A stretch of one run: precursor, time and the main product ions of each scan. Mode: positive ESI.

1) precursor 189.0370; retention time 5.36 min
118.941 3
133.013 5
149.044 7
151.023 17
152.025 4
167.056 23
168.060 3
169.005 3
169.034 100
170.034 11

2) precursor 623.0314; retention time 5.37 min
393.970 22
413.977 17
415.974 18
455.990 21
475.994 25
477.991 39
540.007 100
541.009 13
558.019 35
623.035 90

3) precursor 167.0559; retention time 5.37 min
103.061 12
104.056 13
118.962 13
120.080 49
124.085 29
133.016 23
139.121 18
151.024 100
152.029 12
167.058 38

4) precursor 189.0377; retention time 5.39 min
99.051 5
101.076 4
133.011 8
136.947 5
151.023 15
152.024 9
167.057 34
169.035 100
170.037 18
171.015 7

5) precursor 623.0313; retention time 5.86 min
393.970 21
413.978 13
415.972 14
455.987 19
475.994 22
477.988 37
540.006 100
541.011 11
558.016 37
623.031 89

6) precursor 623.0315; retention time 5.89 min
393.970 20
413.976 13
415.972 14
455.988 19
475.994 21
477.990 37
540.006 100
541.009 12
558.016 30
623.031 93

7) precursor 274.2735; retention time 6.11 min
130.062 5
156.079 7
168.086 5
184.076 24
185.078 4
202.092 9
214.137 5
240.066 6
256.265 14
274.275 100

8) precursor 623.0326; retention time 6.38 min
393.972 23
413.978 13
415.974 14
455.991 20
475.994 23
477.990 34
540.008 100
541.008 15
558.019 36
623.033 92

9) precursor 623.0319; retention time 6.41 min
393.971 24
413.977 16
415.973 14
455.987 19
475.994 25
477.989 38
540.006 100
541.008 13
558.016 33
623.032 92

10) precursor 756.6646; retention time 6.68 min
129.101 39
176.039 100
201.124 56
219.080 39
247.075 72
264.101 41
284.160 29
375.133 45
490.161 74
603.241 31

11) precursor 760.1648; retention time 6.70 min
176.040 100
200.104 27
201.124 47
219.078 29
244.092 46
247.074 70
264.102 38
375.133 33
472.150 30
490.161 65

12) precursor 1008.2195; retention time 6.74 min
176.040 22
219.079 15
247.073 22
264.102 18
274.097 15
375.130 30
490.163 100
491.165 22
603.247 54
1008.209 15

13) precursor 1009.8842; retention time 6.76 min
245.113 23
247.072 38
274.092 28
375.137 36
490.160 100
491.157 29
492.153 20
603.242 82
716.329 29
1008.218 20

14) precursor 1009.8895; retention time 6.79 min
245.115 29
247.074 22
274.091 28
375.132 26
490.157 100
575.249 27
603.245 42
604.247 21
716.325 23
1008.226 20

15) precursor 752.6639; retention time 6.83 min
129.102 32
176.038 100
200.103 30
201.124 38
219.080 29
229.119 29
247.075 65
264.101 31
375.132 35
490.160 64

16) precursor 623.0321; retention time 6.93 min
393.969 19
413.977 14
415.973 15
455.988 19
475.994 22
477.989 39
540.006 97
541.009 12
558.017 32
623.031 100

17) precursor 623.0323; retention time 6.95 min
331.953 17
393.972 23
413.974 17
415.973 16
455.987 22
475.995 22
477.990 41
540.005 100
558.015 38
623.031 99

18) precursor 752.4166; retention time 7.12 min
129.102 35
176.036 32
200.103 44
201.123 83
229.117 41
231.079 92
244.092 58
248.106 47
298.104 34
474.162 100

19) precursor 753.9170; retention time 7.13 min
176.038 40
201.123 54
229.117 48
231.080 100
244.093 60
247.077 37
298.103 34
359.137 39
474.166 91
490.158 37

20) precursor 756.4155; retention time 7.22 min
129.102 75
176.038 100
200.103 74
201.122 91
229.119 70
231.079 88
244.093 83
247.075 97
286.139 73
490.157 72

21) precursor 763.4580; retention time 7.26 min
129.104 15
143.120 10
204.132 18
231.080 11
242.149 19
284.140 10
302.154 56
330.149 100
331.147 16
443.230 51

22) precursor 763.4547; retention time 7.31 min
129.103 11
242.150 15
284.141 13
302.155 48
305.182 16
330.150 100
331.154 16
443.233 22
580.307 9
695.470 9

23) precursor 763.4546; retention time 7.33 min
129.104 15
204.134 18
242.150 16
302.153 54
305.186 12
330.148 100
331.150 22
355.237 12
443.230 31
514.270 15

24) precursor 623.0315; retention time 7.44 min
393.971 21
413.977 15
415.972 13
455.989 17
475.994 22
477.990 36
540.006 94
541.009 13
558.016 30
623.032 100

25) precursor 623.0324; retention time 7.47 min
393.971 25
413.977 15
415.972 16
455.988 18
475.994 25
477.990 42
540.007 100
541.010 12
558.017 34
623.033 94

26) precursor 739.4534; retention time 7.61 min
129.102 20
176.039 13
219.083 20
247.075 100
248.077 10
332.163 39
360.159 56
361.163 16
365.220 20
371.230 17

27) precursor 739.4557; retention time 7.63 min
129.101 22
176.039 36
218.154 19
219.080 21
247.075 100
248.077 17
332.162 51
360.157 65
361.156 14
365.215 13

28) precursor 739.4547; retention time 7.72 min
129.103 19
176.037 40
218.148 16
219.079 19
247.075 100
248.078 14
332.164 49
360.158 71
361.162 15
365.219 18

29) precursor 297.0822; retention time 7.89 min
225.043 31
265.018 14
267.001 44
267.999 12
268.998 9
281.053 24
282.049 6
283.032 100
284.030 16
285.029 13

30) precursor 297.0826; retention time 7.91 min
225.044 28
226.046 7
227.017 6
265.023 6
267.000 32
267.998 14
281.056 15
283.030 100
284.034 33
285.031 8

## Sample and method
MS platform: maXis
Study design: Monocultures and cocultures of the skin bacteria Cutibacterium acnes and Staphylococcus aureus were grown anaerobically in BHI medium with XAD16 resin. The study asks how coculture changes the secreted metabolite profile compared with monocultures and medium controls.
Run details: run type: blank; method: C18 reversed phase, maXis Q-TOF, ESI positive
Data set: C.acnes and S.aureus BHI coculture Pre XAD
